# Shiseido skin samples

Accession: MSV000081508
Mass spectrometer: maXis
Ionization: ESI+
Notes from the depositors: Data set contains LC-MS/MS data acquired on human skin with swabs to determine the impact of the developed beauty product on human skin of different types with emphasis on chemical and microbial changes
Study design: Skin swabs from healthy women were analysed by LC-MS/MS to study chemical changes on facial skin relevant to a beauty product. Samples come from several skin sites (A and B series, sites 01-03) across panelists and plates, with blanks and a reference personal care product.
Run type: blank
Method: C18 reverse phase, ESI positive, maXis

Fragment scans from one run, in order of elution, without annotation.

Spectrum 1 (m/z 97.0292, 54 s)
(78.996, 100%)

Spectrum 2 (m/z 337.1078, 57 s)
(154.980, 7%)
(203.129, 7%)
(210.950, 7%)
(252.963, 8%)
(254.868, 5%)
(256.889, 4%)
(257.852, 6%)
(258.899, 4%)
(263.903, 11%)
(272.955, 4%)
(282.875, 5%)
(286.915, 6%)
(290.896, 9%)
(292.905, 5%)
(296.879, 5%)
(299.847, 6%)
(300.941, 5%)
(300.981, 4%)
(302.884, 10%)
(305.920, 6%)
(308.912, 5%)
(309.897, 7%)
(312.923, 6%)
(319.178, 4%)
(324.883, 7%)
(329.202, 6%)
(329.875, 6%)
(337.107, 100%)

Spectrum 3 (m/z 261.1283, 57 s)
(143.100, 45%)
(167.082, 21%)
(178.904, 57%)
(179.036, 66%)
(195.073, 44%)
(196.921, 69%)
(216.931, 23%)
(221.074, 63%)
(225.062, 56%)
(226.927, 100%)
(230.927, 93%)
(235.088, 53%)
(238.916, 72%)
(239.049, 40%)
(259.168, 8%)

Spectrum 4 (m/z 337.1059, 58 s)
(87.042, 8%)
(183.106, 4%)
(207.053, 6%)
(215.887, 8%)
(236.863, 7%)
(244.873, 7%)
(252.870, 7%)
(261.875, 10%)
(265.920, 8%)
(272.891, 10%)
(274.891, 4%)
(289.994, 6%)
(290.897, 6%)
(290.911, 7%)
(292.910, 7%)
(295.183, 7%)
(297.997, 3%)
(299.908, 6%)
(302.881, 7%)
(308.907, 6%)
(309.925, 7%)
(312.384, 5%)
(320.894, 6%)
(321.098, 4%)
(326.917, 6%)
(327.883, 6%)
(328.246, 6%)
(337.106, 100%)

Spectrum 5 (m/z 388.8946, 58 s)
(111.119, 35%)
(113.123, 21%)
(115.005, 29%)
(214.919, 23%)
(239.093, 23%)
(252.872, 28%)
(254.877, 28%)
(290.911, 27%)
(293.865, 26%)
(309.870, 25%)
(314.859, 58%)
(316.853, 33%)
(318.862, 21%)
(320.892, 23%)
(324.846, 23%)
(332.863, 21%)
(333.858, 22%)
(335.857, 22%)
(336.847, 28%)
(336.890, 24%)
(337.387, 22%)
(338.890, 27%)
(348.861, 31%)
(350.870, 22%)
(354.886, 42%)
(369.374, 27%)
(387.229, 27%)
(388.897, 100%)

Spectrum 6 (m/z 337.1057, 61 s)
(224.910, 7%)
(234.950, 8%)
(242.963, 8%)
(264.882, 6%)
(272.950, 7%)
(273.049, 7%)
(277.000, 7%)
(282.885, 2%)
(290.900, 9%)
(291.889, 8%)
(298.950, 12%)
(300.864, 6%)
(308.904, 14%)
(309.918, 7%)
(310.911, 8%)
(319.908, 6%)
(322.257, 2%)
(326.911, 6%)
(335.103, 4%)
(337.106, 100%)

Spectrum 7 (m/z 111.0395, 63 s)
(79.020, 29%)
(82.022, 21%)
(87.010, 24%)
(88.023, 100%)
(88.104, 5%)
(92.019, 2%)
(96.007, 20%)
(97.028, 27%)
(99.026, 28%)
(109.042, 19%)

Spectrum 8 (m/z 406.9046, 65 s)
(212.923, 19%)
(232.934, 32%)
(233.077, 16%)
(241.939, 36%)
(256.858, 31%)
(296.844, 30%)
(299.897, 32%)
(310.909, 28%)
(312.887, 20%)
(314.345, 24%)
(315.869, 28%)
(316.850, 25%)
(317.859, 33%)
(319.926, 36%)
(320.885, 14%)
(326.867, 43%)
(341.878, 22%)
(350.872, 36%)
(368.874, 21%)
(369.883, 18%)
(370.879, 53%)
(372.861, 25%)
(379.342, 19%)
(379.861, 29%)
(382.917, 17%)
(386.874, 29%)
(388.899, 100%)
(404.859, 25%)

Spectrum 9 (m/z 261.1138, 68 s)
(182.984, 86%)
(184.891, 83%)
(185.090, 57%)
(192.900, 76%)
(193.944, 64%)
(194.910, 74%)
(195.904, 38%)
(197.016, 44%)
(199.069, 43%)
(204.237, 12%)
(211.896, 81%)
(212.926, 69%)
(215.953, 72%)
(227.740, 23%)
(231.057, 46%)
(231.930, 63%)
(232.929, 71%)
(233.030, 69%)
(233.068, 100%)
(238.985, 66%)
(242.949, 57%)
(243.055, 37%)
(243.912, 63%)
(245.073, 58%)
(251.076, 50%)
(252.932, 43%)

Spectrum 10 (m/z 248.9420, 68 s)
(84.959, 55%)
(99.007, 44%)
(154.082, 39%)
(158.937, 54%)
(170.927, 29%)
(175.094, 44%)
(182.939, 45%)
(189.007, 36%)
(191.947, 50%)
(195.912, 49%)
(202.899, 55%)
(213.916, 47%)
(214.912, 52%)
(221.923, 100%)
(222.945, 53%)
(225.929, 32%)
(230.922, 26%)
(231.093, 40%)
(232.929, 83%)
(248.941, 25%)

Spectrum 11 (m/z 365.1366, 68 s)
(143.110, 21%)
(161.012, 36%)
(201.020, 19%)
(225.892, 23%)
(234.866, 15%)
(255.114, 21%)
(256.940, 13%)
(264.872, 9%)
(279.192, 33%)
(282.883, 19%)
(317.376, 28%)
(320.896, 13%)
(321.129, 20%)
(328.878, 38%)
(335.856, 22%)
(348.895, 5%)
(357.888, 14%)
(365.138, 100%)

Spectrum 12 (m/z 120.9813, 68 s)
(84.960, 100%)
(84.993, 4%)
(85.961, 2%)
(102.971, 43%)
(120.981, 34%)

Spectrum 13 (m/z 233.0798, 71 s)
(118.088, 12%)
(159.943, 14%)
(168.927, 8%)
(186.930, 8%)
(191.941, 13%)
(192.963, 18%)
(197.970, 12%)
(198.932, 9%)
(199.238, 2%)
(199.929, 7%)
(202.009, 13%)
(207.052, 10%)
(210.967, 18%)
(214.103, 21%)
(214.926, 11%)
(215.108, 11%)
(215.128, 8%)
(216.936, 31%)
(225.057, 15%)
(233.079, 100%)

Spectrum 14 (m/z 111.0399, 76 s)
(79.019, 30%)
(88.024, 100%)
(90.011, 34%)
(91.026, 47%)
(97.028, 74%)
(100.031, 29%)

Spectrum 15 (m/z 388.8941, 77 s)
(254.883, 24%)
(276.893, 17%)
(295.881, 15%)
(310.883, 16%)
(310.906, 18%)
(314.861, 29%)
(316.851, 35%)
(318.840, 17%)
(318.973, 18%)
(323.231, 15%)
(332.867, 25%)
(333.864, 38%)
(335.291, 19%)
(336.874, 28%)
(339.906, 28%)
(350.379, 18%)
(350.882, 23%)
(352.865, 26%)
(354.880, 26%)
(355.854, 16%)
(365.040, 18%)
(368.885, 51%)
(369.959, 23%)
(370.876, 29%)
(372.082, 16%)
(372.905, 18%)
(377.890, 20%)
(388.897, 100%)

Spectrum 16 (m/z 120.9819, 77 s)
(84.959, 100%)
(85.011, 8%)
(88.022, 33%)
(102.970, 51%)
(105.005, 9%)
(120.981, 69%)

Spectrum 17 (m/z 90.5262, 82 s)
(79.018, 100%)
(88.020, 23%)

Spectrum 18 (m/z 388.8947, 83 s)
(233.972, 12%)
(254.036, 15%)
(258.885, 14%)
(297.902, 25%)
(299.084, 13%)
(302.875, 20%)
(308.923, 13%)
(310.914, 14%)
(314.857, 16%)
(315.930, 16%)
(334.867, 25%)
(335.860, 15%)
(336.866, 12%)
(337.885, 12%)
(341.238, 12%)
(351.863, 16%)
(352.844, 15%)
(352.868, 24%)
(354.887, 43%)
(362.217, 16%)
(366.864, 15%)
(368.872, 15%)
(368.895, 18%)
(369.869, 19%)
(370.880, 38%)
(372.881, 19%)
(386.868, 14%)
(388.894, 100%)

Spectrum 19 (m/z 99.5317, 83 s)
(88.024, 100%)
(89.024, 31%)
(96.008, 22%)
(97.029, 43%)
(97.991, 22%)
(98.023, 7%)

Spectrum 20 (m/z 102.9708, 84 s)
(84.960, 100%)
(85.003, 12%)
(88.023, 52%)
(97.025, 16%)
(102.969, 57%)

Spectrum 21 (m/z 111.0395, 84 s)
(79.019, 40%)
(82.084, 58%)
(87.003, 53%)
(88.023, 100%)
(97.029, 53%)
(100.035, 62%)

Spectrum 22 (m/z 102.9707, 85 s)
(84.959, 100%)
(84.987, 5%)
(88.024, 15%)
(88.089, 3%)
(89.026, 5%)
(97.037, 5%)
(102.969, 15%)

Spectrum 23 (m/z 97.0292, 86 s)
(78.995, 100%)

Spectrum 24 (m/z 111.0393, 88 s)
(79.015, 15%)
(90.006, 90%)
(93.923, 100%)

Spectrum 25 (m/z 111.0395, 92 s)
(87.005, 14%)
(88.024, 48%)
(97.029, 100%)
(98.031, 22%)
(99.013, 30%)
(100.015, 5%)
(109.033, 16%)

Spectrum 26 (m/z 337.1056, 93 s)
(87.044, 5%)
(143.141, 7%)
(183.097, 12%)
(222.883, 6%)
(225.873, 5%)
(243.870, 7%)
(254.868, 5%)
(262.872, 6%)
(263.875, 7%)
(264.887, 6%)
(266.951, 5%)
(273.841, 5%)
(290.898, 10%)
(292.927, 4%)
(298.046, 7%)
(300.894, 4%)
(308.911, 14%)
(309.848, 6%)
(310.376, 7%)
(310.907, 2%)
(316.088, 2%)
(316.903, 1%)
(318.900, 6%)
(320.902, 3%)
(323.894, 6%)
(326.930, 3%)
(334.885, 6%)
(337.104, 100%)

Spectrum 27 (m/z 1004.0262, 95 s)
(358.170, 3%)
(457.864, 11%)
(635.957, 9%)
(657.320, 12%)
(657.967, 9%)
(712.223, 12%)
(755.009, 10%)
(762.624, 8%)
(800.346, 2%)
(924.337, 2%)
(929.142, 7%)
(943.896, 6%)
(943.995, 100%)
(944.129, 11%)
(945.011, 18%)
(945.299, 7%)
(949.200, 2%)
(971.609, 11%)

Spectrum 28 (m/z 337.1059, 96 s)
(99.125, 6%)
(172.864, 7%)
(179.111, 12%)
(204.879, 10%)
(234.855, 12%)
(239.230, 10%)
(243.873, 15%)
(252.875, 10%)
(272.884, 10%)
(274.844, 12%)
(274.863, 10%)
(279.881, 15%)
(290.901, 12%)
(291.894, 10%)
(292.906, 9%)
(297.895, 12%)
(300.901, 19%)
(302.890, 7%)
(306.904, 8%)
(308.086, 6%)
(308.903, 8%)
(309.917, 13%)
(315.974, 12%)
(318.908, 6%)
(326.859, 13%)
(327.879, 9%)
(334.849, 10%)
(337.105, 100%)

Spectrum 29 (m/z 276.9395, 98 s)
(171.040, 6%)
(176.894, 6%)
(177.017, 14%)
(194.911, 53%)
(197.008, 13%)
(197.038, 20%)
(206.915, 26%)
(207.895, 16%)
(212.924, 31%)
(214.913, 6%)
(216.938, 54%)
(226.114, 23%)
(230.926, 7%)
(234.946, 78%)
(236.946, 21%)
(250.946, 14%)
(251.077, 19%)
(252.963, 46%)
(254.957, 13%)
(256.290, 7%)
(257.961, 15%)
(258.922, 16%)
(259.970, 36%)
(266.955, 47%)
(266.983, 17%)
(269.934, 29%)
(275.177, 12%)
(276.939, 100%)

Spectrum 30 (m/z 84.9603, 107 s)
(84.961, 100%)
